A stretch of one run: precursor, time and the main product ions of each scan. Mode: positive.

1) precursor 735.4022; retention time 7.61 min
strong (>30%): 615.441 735.392
medium (5-30%): 195.060 283.112 365.138 483.737 528.385 616.446 633.454 634.451

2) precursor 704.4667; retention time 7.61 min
strong (>30%): 365.137 433.203
medium (5-30%): 111.047 155.072 217.109 281.247 366.136 628.504 669.423 671.417

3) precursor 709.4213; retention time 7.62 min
strong (>30%): 365.136 709.412
medium (5-30%): 366.141 628.496 629.503 633.457
weak (<5%): 281.242 611.477 630.501 671.417

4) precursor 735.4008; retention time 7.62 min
strong (>30%): 615.444 735.392
medium (5-30%): 337.098 616.447 617.439 633.456 634.459 636.460 655.491 731.414

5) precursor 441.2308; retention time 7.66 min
strong (>30%): 441.225
weak (<5%): 128.067 135.117 142.937 151.095 176.148 188.141 361.322 439.318 439.332

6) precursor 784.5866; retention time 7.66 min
strong (>30%): 309.279 441.222 784.578
medium (5-30%): 133.084 261.072 310.280 404.291 442.232 767.554 768.552

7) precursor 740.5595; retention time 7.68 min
strong (>30%): 309.279 310.281 740.550
medium (5-30%): 133.084 337.100 403.280 427.246 723.522 724.536 737.448

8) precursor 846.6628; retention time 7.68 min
strong (>30%): 115.111 173.152 231.195 289.240 339.289 373.261 425.308 829.634 830.620 843.463

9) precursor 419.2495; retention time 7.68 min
strong (>30%): 339.285
medium (5-30%): 109.066 109.099 120.085 171.141 195.126 239.196 340.293 399.191 399.339

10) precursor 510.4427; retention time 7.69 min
strong (>30%): 493.408
medium (5-30%): 177.112 211.249 283.175 284.180 299.301 494.412 495.410 507.328 508.337

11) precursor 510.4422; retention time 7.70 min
strong (>30%): 283.175 493.409 494.416 510.436
medium (5-30%): 133.085 177.110 299.300 455.319 495.419 508.401

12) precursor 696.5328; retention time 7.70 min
strong (>30%): 309.277 310.284 696.524
medium (5-30%): 142.059 147.118 167.112 441.354 679.502 680.494 693.427

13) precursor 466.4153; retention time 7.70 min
strong (>30%): 239.148 449.384 450.383
medium (5-30%): 133.084 177.089 177.117 299.292 348.985 394.343 451.392

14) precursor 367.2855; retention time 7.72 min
strong (>30%): 365.137 367.280
weak (<5%): 365.238

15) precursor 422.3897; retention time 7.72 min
strong (>30%): 195.123 405.358
medium (5-30%): 111.114 133.086 134.091 177.113 299.295 339.284 406.358 407.364

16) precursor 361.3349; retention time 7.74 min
strong (>30%): 105.033 163.075
medium (5-30%): 151.097 164.079
weak (<5%): 283.258 284.288

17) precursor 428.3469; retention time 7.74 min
strong (>30%): 159.119 196.114 235.160 283.263 284.274 393.349 414.353 425.333 425.378 426.408

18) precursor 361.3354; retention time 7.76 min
strong (>30%): 163.076
medium (5-30%): 105.033 106.038 151.096 164.078 165.078
weak (<5%): 109.103 153.025 303.151 341.323

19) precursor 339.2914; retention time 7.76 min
strong (>30%): 337.105
weak (<5%): 141.969 157.013 187.006 195.097 199.133 231.213 301.139 321.211 321.318

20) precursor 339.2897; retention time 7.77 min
strong (>30%): 337.105 339.288
medium (5-30%): 321.210
weak (<5%): 113.133 133.104 141.127 163.072 179.033 233.228 337.289

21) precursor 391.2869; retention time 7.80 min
strong (>30%): 391.282
medium (5-30%): 149.059 227.199
weak (<5%): 105.031 133.101 177.115 263.239 295.260 336.706 374.269

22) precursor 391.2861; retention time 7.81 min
strong (>30%): 391.282
medium (5-30%): 144.145 227.199
weak (<5%): 149.062 196.067 219.212 291.206 331.187 349.245 352.209

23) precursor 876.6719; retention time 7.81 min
strong (>30%): 876.663
medium (5-30%): 203.010 335.212 360.247 788.662 859.643
weak (<5%): 105.068 133.084 177.112 354.227

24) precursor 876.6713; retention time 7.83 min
strong (>30%): 876.666
medium (5-30%): 133.087 177.110 453.313 495.322 577.668 859.641 860.611 860.656 874.622

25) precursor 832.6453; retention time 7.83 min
strong (>30%): 832.634
medium (5-30%): 133.083 177.107 816.607
weak (<5%): 133.102 184.224 300.974 485.294 491.253 748.181

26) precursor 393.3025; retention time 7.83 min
strong (>30%): 391.283 393.299
medium (5-30%): 105.066 143.070 146.817 149.022 233.237 240.160 253.188 345.234

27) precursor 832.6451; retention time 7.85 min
strong (>30%): 832.634
medium (5-30%): 357.331 465.339 485.242 519.261 815.614 816.617
weak (<5%): 177.111 317.253 383.314

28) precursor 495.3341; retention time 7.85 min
strong (>30%): 495.328
medium (5-30%): 115.069 316.874 332.183 379.256 412.251 421.275 431.358 469.387 478.360

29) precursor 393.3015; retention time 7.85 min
strong (>30%): 393.297
medium (5-30%): 131.088 161.131 190.069 195.132 256.177 345.229 375.348 377.345 391.281

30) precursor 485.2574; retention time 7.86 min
strong (>30%): 485.252
medium (5-30%): 142.940 483.311
weak (<5%): 107.013 199.175 381.298 405.359 406.388 477.816 483.369

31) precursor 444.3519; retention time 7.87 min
strong (>30%): 89.061 151.095 362.335
medium (5-30%): 117.100 124.994 135.096 167.063 231.213 297.284 324.261

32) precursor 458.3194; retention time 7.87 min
strong (>30%): 361.332
medium (5-30%): 133.086 151.095 323.260 362.335
weak (<5%): 105.073 285.253 363.337 415.297 455.349

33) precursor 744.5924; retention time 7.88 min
strong (>30%): 744.583
medium (5-30%): 727.552 728.565
weak (<5%): 133.086 177.113 309.193 313.309 357.337 503.313 729.570

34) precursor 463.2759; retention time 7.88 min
strong (>30%): 383.313
medium (5-30%): 173.152 177.087 363.330 384.316
weak (<5%): 115.111 313.221 325.269 383.385 399.413

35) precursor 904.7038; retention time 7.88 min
strong (>30%): 904.692
medium (5-30%): 115.111 173.155 231.194 289.239 290.236 347.280 365.130 485.248 887.663

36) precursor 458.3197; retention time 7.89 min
strong (>30%): 361.331
medium (5-30%): 133.084 151.095 213.163 323.260 362.336 378.353
weak (<5%): 152.101 161.131 299.289

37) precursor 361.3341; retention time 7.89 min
strong (>30%): 163.075
medium (5-30%): 105.034 106.036 151.096 164.080
weak (<5%): 133.088 317.203

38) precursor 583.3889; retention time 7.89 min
strong (>30%): 583.382
medium (5-30%): 103.042 133.090 141.094 169.198 270.247 412.218 423.289 561.335 563.532

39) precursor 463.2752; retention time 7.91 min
strong (>30%): 383.314
medium (5-30%): 115.111 362.331 363.343 384.316 385.315
weak (<5%): 214.149 222.151 225.038 461.316

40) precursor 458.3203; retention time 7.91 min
strong (>30%): 151.096 361.330
medium (5-30%): 133.086 149.133 152.099 323.255 362.332 378.368 405.336 441.362

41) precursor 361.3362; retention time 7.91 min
strong (>30%): 105.034 163.075
medium (5-30%): 106.036 164.077
weak (<5%): 292.194 297.279 359.267

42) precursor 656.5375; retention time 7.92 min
strong (>30%): 639.505 656.531
medium (5-30%): 177.111 265.164 313.308 357.338 415.260 640.500
weak (<5%): 133.085 401.355

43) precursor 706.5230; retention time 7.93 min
strong (>30%): 365.136 366.140 706.515
medium (5-30%): 139.149 186.131 215.159 261.101 367.142 459.283 703.473

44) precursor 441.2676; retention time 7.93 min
strong (>30%): 151.098 233.162 284.247 323.251 361.327 362.327 439.320
medium (5-30%): 133.085 153.091 299.303

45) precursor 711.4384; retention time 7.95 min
strong (>30%): 711.430
medium (5-30%): 365.133 366.139
weak (<5%): 217.100 337.109 362.190 367.142 378.203 417.223 423.248

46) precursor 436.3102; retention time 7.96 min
strong (>30%): 149.060 253.215
medium (5-30%): 105.033 107.087 150.061 191.178 239.204 254.218 255.219 419.269

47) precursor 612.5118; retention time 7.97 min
strong (>30%): 595.478 596.480
medium (5-30%): 133.087 177.113 221.139 313.307 357.338 371.226 609.395 610.394

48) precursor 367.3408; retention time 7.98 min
strong (>30%): 365.135
medium (5-30%): 243.096 367.336
weak (<5%): 119.087 131.085 147.117 159.115 161.136 244.108 247.239

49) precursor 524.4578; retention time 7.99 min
strong (>30%): 507.426 508.430 524.453
medium (5-30%): 133.086 177.113 283.176 313.309 357.338 509.431
weak (<5%): 284.185

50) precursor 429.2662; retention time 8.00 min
strong (>30%): 429.262
medium (5-30%): 121.099 205.202 309.288 427.348
weak (<5%): 90.902 116.054 148.118 151.058 407.220

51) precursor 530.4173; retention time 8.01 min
strong (>30%): 530.410
medium (5-30%): 450.417
weak (<5%): 109.103 112.083 237.145 316.128 410.219 451.400 510.439 527.266

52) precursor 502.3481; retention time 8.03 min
strong (>30%): 405.357 406.362
medium (5-30%): 163.074 177.114 195.121 407.362 422.379 502.349
weak (<5%): 107.966 423.383

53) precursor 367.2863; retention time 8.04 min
strong (>30%): 365.136

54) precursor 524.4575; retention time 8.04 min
strong (>30%): 507.425 508.432
medium (5-30%): 133.088 221.136 269.278 285.209 357.330 481.352 509.420 524.450

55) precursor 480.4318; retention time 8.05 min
strong (>30%): 463.397 464.404
medium (5-30%): 133.086 177.091 239.148 271.212 357.337 397.341 442.400 465.374

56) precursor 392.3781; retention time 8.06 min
strong (>30%): 151.097 375.345
medium (5-30%): 133.085 152.100 169.198 225.263 269.281 313.315 376.350
weak (<5%): 377.349

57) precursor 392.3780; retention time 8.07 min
strong (>30%): 151.097 375.346
medium (5-30%): 133.086 141.163 149.022 152.098 159.110 225.255 313.311 376.350

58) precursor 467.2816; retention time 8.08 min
strong (>30%): 467.276
medium (5-30%): 97.095 110.108 150.058 161.090 194.117 227.137 301.167 444.833 451.358

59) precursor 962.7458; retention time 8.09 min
strong (>30%): 962.738
medium (5-30%): 173.155 231.197 289.229 945.709
weak (<5%): 115.112 117.093 189.048 405.321 505.356

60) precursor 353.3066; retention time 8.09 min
strong (>30%): 99.066 113.070 127.096 135.114 213.169 290.253 313.291 331.302 349.315 351.216

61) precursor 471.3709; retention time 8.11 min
strong (>30%): 471.364
medium (5-30%): 115.111 175.136 187.147 228.999 233.173 301.249 416.346 448.287 469.270

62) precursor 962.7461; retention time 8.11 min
strong (>30%): 962.732
medium (5-30%): 231.193 573.306 945.708
weak (<5%): 101.059 115.109 188.084 199.105 425.275 539.194

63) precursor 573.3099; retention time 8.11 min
strong (>30%): 573.304
medium (5-30%): 142.938 161.103 300.215 337.097 365.131 375.224 449.333 469.361 494.434

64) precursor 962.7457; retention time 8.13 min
strong (>30%): 962.734
medium (5-30%): 115.113 173.150 231.193 232.196 289.242 365.127 471.362 945.720
weak (<5%): 231.092

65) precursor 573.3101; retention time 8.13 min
strong (>30%): 573.302
medium (5-30%): 104.991 142.936 284.291 325.975 365.140 448.253 494.438 539.499 571.401

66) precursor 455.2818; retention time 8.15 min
strong (>30%): 455.276
weak (<5%): 141.110 145.104 157.098 161.088 163.075 165.125 175.020 200.164 335.292

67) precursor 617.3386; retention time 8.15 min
strong (>30%): 617.330
medium (5-30%): 148.915 184.977 239.089 283.116 361.268 497.383 498.389 513.365 537.386

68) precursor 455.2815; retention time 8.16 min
strong (>30%): 455.276
medium (5-30%): 163.080 203.142 231.192 247.215 268.195 269.222 453.294
weak (<5%): 268.244 304.048

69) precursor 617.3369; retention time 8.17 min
strong (>30%): 617.329
medium (5-30%): 196.056 211.069 222.081 237.079 239.083 265.099 361.271 497.381 615.399

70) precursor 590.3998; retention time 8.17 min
strong (>30%): 493.411 494.422 510.434 511.440
medium (5-30%): 423.727 495.418 515.392 569.500 587.405 590.397

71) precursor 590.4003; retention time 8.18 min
strong (>30%): 493.409 510.434
medium (5-30%): 100.090 141.110 365.136 494.409 495.413 511.439 512.440 542.413

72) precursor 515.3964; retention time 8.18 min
strong (>30%): 515.389
medium (5-30%): 93.072 132.994 235.136 298.235 355.253 383.325 512.418 513.306 513.357

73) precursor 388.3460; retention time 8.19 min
strong (>30%): 253.216
medium (5-30%): 145.122 163.134 191.175 209.193 254.218 281.245
weak (<5%): 99.045 109.102 371.315

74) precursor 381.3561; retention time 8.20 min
strong (>30%): 381.351
medium (5-30%): 91.071 105.071 117.068 131.084 133.099 145.102 159.116 191.181 255.214

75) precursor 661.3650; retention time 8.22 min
strong (>30%): 661.356
medium (5-30%): 239.085 541.407 542.411
weak (<5%): 265.104 497.388 543.414 557.401 581.402 659.467

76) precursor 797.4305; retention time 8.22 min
strong (>30%): 365.136 455.273
medium (5-30%): 195.063 243.173 337.101 341.227 366.141 456.282 457.282 661.352

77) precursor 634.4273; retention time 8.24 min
strong (>30%): 537.435 554.461 559.417
medium (5-30%): 161.115 299.293 538.441 555.467 556.469
weak (<5%): 343.319 628.954

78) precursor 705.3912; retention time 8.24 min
strong (>30%): 705.382
medium (5-30%): 365.135 366.138 585.432 586.442
weak (<5%): 287.144 395.295 603.443 605.447 625.490

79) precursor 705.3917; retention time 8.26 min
strong (>30%): 705.383
medium (5-30%): 142.938 239.086 365.135 366.140 585.429 586.436
weak (<5%): 587.428 605.449 606.440

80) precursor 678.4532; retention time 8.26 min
strong (>30%): 337.103 365.135 598.488
medium (5-30%): 338.107 366.137 581.462 582.471 599.491 600.486 603.446

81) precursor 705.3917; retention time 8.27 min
strong (>30%): 705.383
medium (5-30%): 365.135 366.139 585.432 586.434
weak (<5%): 163.075 239.087 243.117 343.156 605.447

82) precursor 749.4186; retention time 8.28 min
strong (>30%): 749.407
medium (5-30%): 298.739 365.140 629.458 630.461 648.475 649.477
weak (<5%): 243.114 631.466 647.466

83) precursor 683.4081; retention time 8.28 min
strong (>30%): 603.444 604.447
medium (5-30%): 337.106 339.112 365.133 366.137 559.440 600.494 601.491 605.454

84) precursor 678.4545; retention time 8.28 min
strong (>30%): 337.104 365.136 598.488
medium (5-30%): 163.072 338.112 366.143 581.456 599.494 603.447
weak (<5%): 191.178

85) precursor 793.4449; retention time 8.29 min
strong (>30%): 793.433
medium (5-30%): 239.082 283.110 337.102 673.487 674.487 691.503 692.492 693.500
weak (<5%): 481.378

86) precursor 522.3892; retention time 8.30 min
strong (>30%): 173.153 510.887 511.389 511.890 513.365 519.404 519.901 522.387
medium (5-30%): 513.869 514.863

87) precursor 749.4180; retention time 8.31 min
strong (>30%): 749.410
medium (5-30%): 629.459 630.459 649.475
weak (<5%): 196.057 449.329 585.428 631.462 647.463 648.474

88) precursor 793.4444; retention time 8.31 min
strong (>30%): 673.484 793.435
medium (5-30%): 674.491 692.495 693.503 713.548
weak (<5%): 239.086 337.112 705.380 790.600

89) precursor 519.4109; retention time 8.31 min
strong (>30%): 231.196 510.891 511.393 511.901 513.367 513.869 519.409
medium (5-30%): 115.110 173.155 298.738

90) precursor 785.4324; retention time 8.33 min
strong (>30%): 365.134 443.277 691.496
medium (5-30%): 366.138 367.142 444.280 686.536 687.548 692.498
weak (<5%): 445.281

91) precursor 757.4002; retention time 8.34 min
strong (>30%): 337.105 443.276
medium (5-30%): 117.097 214.157 227.029 286.195 338.110 365.138 419.312 444.278

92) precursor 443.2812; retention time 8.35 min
strong (>30%): 441.337 443.277
medium (5-30%): 163.151 337.100 353.194 377.867 379.264 398.333 440.359 441.263

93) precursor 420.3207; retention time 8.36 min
strong (>30%): 171.137 337.100 420.319
medium (5-30%): 161.090 163.067 255.237 304.690 343.295 377.319 403.357

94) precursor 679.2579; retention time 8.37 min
strong (>30%): 337.105 365.135 366.137
medium (5-30%): 127.076 338.109 367.144 368.144 379.252
weak (<5%): 186.924 327.071

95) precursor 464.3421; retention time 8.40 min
strong (>30%): 149.059 281.248
medium (5-30%): 105.033 121.101 124.079 148.855 163.074 267.230 268.232 282.250

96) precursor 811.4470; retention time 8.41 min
strong (>30%): 365.134 366.136 469.292
medium (5-30%): 114.077 337.103 363.758 470.295 588.220 807.564 808.638

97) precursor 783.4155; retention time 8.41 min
strong (>30%): 337.105 469.291
medium (5-30%): 185.134 186.120 308.900 338.105 365.137 470.295 471.297 777.367

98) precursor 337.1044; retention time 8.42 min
strong (>30%): 337.104
weak (<5%): 93.068 114.087 156.140 170.992 265.248 303.303 304.297 321.318 327.236

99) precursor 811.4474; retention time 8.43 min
strong (>30%): 365.137 469.290 470.300
medium (5-30%): 203.166 243.100 365.999 366.136 367.143 430.251 650.401

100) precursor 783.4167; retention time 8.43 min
strong (>30%): 337.104 469.292
medium (5-30%): 115.075 309.170 338.108 445.333 470.296 471.291 701.067 781.591

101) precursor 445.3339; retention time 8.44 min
strong (>30%): 149.059 281.247 445.329
medium (5-30%): 105.033 136.119 150.064 267.232 282.236 282.260 443.287

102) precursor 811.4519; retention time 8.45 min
strong (>30%): 365.135 469.293
medium (5-30%): 366.138 367.140 470.298
weak (<5%): 363.804 471.294

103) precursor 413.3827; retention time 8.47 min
strong (>30%): 395.366 411.365 413.376
medium (5-30%): 109.100 144.092 145.101 151.115 159.118 353.318 396.367

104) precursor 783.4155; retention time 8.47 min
strong (>30%): 337.103 469.291 470.295
medium (5-30%): 338.109 393.298 471.289
weak (<5%): 339.110 365.127 414.266 469.377

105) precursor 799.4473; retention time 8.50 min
strong (>30%): 365.135 457.292
medium (5-30%): 187.153 303.688 366.137 367.144 458.293 796.622
weak (<5%): 275.133 301.188

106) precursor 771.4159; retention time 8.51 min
strong (>30%): 337.105 457.295
medium (5-30%): 163.070 221.133 337.882 338.104 365.136 458.296 459.330 755.584

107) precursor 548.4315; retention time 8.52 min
strong (>30%): 173.153 539.911 540.411 548.424
medium (5-30%): 269.717 272.202 298.738 540.915 542.391 543.385

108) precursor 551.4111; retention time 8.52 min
strong (>30%): 173.153 539.912 540.417 542.390 548.426 548.924 549.427 551.405
medium (5-30%): 540.913 542.888

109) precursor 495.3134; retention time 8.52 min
strong (>30%): 495.309
medium (5-30%): 109.068 123.080 125.098 209.152 355.259
weak (<5%): 93.074 105.005 235.136 320.865

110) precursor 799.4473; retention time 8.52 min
strong (>30%): 365.134 457.289
medium (5-30%): 179.142 235.111 244.841 337.103 366.138 368.243 458.295 467.325

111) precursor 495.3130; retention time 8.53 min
strong (>30%): 109.102 177.092 269.244 301.274 355.269 493.329
medium (5-30%): 127.113 151.107 209.159 454.311

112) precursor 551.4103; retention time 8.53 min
strong (>30%): 173.154 539.912 540.416 548.424 548.929 549.431 551.405
medium (5-30%): 540.916 542.388 542.889

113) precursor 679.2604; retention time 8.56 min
strong (>30%): 337.104 365.135
medium (5-30%): 338.108 366.138
weak (<5%): 149.097 217.083 233.182 383.115 405.272 484.288

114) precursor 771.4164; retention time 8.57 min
strong (>30%): 337.105 457.290
medium (5-30%): 263.133 338.108 458.294
weak (<5%): 235.212 277.934 315.096 374.778 409.941

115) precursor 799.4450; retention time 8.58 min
strong (>30%): 365.135 457.289
medium (5-30%): 366.137 367.140 458.295 459.294
weak (<5%): 181.122 483.339 672.833 796.482

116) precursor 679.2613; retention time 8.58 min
strong (>30%): 337.103 365.135
medium (5-30%): 149.146 163.067 173.153 215.157 337.020 338.110 366.139 367.142

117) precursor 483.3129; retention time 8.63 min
strong (>30%): 483.308
weak (<5%): 112.089 124.931 149.061 185.137 298.268 394.761 398.327 433.202 463.807

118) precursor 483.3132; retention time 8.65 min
strong (>30%): 483.307
medium (5-30%): 109.099 127.074 141.112 150.061 253.229 435.380 463.376 481.286 481.413

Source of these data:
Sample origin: Homo sapiens
MS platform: maXis
This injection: material: skin swab
Data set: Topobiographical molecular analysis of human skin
